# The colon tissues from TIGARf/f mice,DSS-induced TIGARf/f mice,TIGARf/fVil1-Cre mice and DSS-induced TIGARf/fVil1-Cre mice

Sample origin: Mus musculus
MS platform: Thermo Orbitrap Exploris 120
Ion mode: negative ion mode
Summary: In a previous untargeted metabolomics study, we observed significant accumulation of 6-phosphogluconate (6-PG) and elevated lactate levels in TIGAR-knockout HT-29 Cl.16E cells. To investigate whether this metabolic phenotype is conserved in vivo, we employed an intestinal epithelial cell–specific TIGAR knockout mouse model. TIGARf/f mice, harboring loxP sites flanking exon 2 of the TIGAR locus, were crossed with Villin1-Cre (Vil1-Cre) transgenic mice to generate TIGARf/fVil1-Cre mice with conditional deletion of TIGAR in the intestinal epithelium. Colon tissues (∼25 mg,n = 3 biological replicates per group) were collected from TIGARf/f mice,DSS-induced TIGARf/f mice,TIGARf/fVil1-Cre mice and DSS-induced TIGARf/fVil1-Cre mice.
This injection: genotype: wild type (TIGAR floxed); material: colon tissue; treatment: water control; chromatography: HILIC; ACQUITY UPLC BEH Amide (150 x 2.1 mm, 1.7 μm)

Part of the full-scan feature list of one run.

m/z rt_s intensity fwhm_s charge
826.556 182 4.1e5 3 1
672.497 182 2.9e5 11 -
172.935 182 1.6e5 43 -
855.503 182 1.4e5 3 -
729.562 182 1.3e5 13 -
483.091 182 1.2e5 2 -
197.808 182 1.2e5 11 -
836.545 183 1.3e5 2 -
765.526 183 4.2e5 4 -
794.576 183 2.4e5 12 -
209.938 183 1.2e5 2 -
768.555 183 7.1e5 13 -
194.878 183 3.8e5 46 -
218.999 183 1.4e5 68 -
239.946 183 1.4e5 52 -
740.524 183 8.1e5 11 -
211.929 183 5.3e5 52 -
728.558 183 3.2e5 15 -
829.532 183 1.8e5 7 -
930.541 183 1.1e5 4 -
198.873 183 1.1e5 32 -
845.564 184 8.0e5 4 1
857.516 184 1.3e5 10 -
924.594 184 4.9e5 3 1
93.622 184 1.7e5 3 -
927.566 184 1.6e5 4 -
900.543 184 1.3e5 6 -
825.578 184 5.3e5 4 -
818.542 184 5.3e5 4 -
129.056 184 5.2e5 14 -
812.545 184 4.3e5 3 1
189.924 184 1.5e5 8 -
86.025 184 1.4e5 9 -
219.007 185 2.5e5 81 -
827.596 185 2.2e5 3 -
167.939 185 1.2e5 39 -
828.573 185 3.4e5 3 1
846.620 185 5.6e5 6 -
832.606 185 1.1e5 3 -
772.528 186 6.2e5 3 1
714.508 186 6.1e5 10 -
774.543 186 5.4e5 5 1
702.538 186 2.4e5 13 -
830.590 186 1.8e5 5 -
777.559 186 1.1e5 3 -
797.547 186 2.1e5 4 1
796.548 186 1.9e5 6 -
269.140 186 1.8e5 45 -
896.563 186 1.6e5 3 -
831.542 186 1.2e5 4 -
163.040 186 1.1e5 13 -
821.564 187 7.4e5 4 1
799.561 187 6.1e5 3 1
90.731 187 1.7e5 3 -
712.492 187 1.6e5 10 -
901.551 187 1.5e5 5 1
804.613 187 1.4e5 4 -
770.513 187 1.4e5 3 -
819.549 187 9.6e5 3 1
898.580 187 5.6e5 3 1
792.529 187 5.5e5 3 -
801.577 187 4.2e5 4 -
900.594 187 3.8e5 4 1
192.881 187 3.1e5 48 -
770.567 187 1.9e5 11 -
180.016 187 1.9e5 4 -
903.567 187 1.6e5 4 -
832.548 187 1.2e5 6 -
826.557 187 1.2e5 7 -
715.513 187 2.5e5 9 -
778.574 187 2.1e5 6 -
179.860 187 1.8e5 28 -
790.515 187 1.5e5 3 -
974.564 187 1.4e5 3 -
833.508 187 1.4e5 4 -
90.955 187 1.2e5 4 -
876.545 187 1.2e5 5 -
794.539 187 4.9e5 5 -
802.562 187 3.4e5 4 1
804.575 187 3.3e5 3 1
830.532 187 2.3e5 3 -
143.071 187 1.3e5 5 -
167.837 187 1.3e5 9 -
173.971 187 1.3e5 42 -
831.493 187 1.3e5 3 1
243.916 187 1.2e5 4 -
716.523 188 6.6e5 10 1
791.519 188 1.9e5 5 -
828.517 188 1.8e5 3 -
216.989 188 1.2e5 12 -
181.858 188 1.2e5 19 -
793.535 189 6.7e5 5 -
766.511 189 2.2e5 3 1
788.546 189 7.8e5 4 1
872.564 189 3.1e5 4 1
875.536 189 1.3e5 4 -
777.545 189 1.3e5 3 -
392.964 189 2.1e5 55 -
870.549 189 1.2e5 4 -
771.527 189 1.2e5 5 -
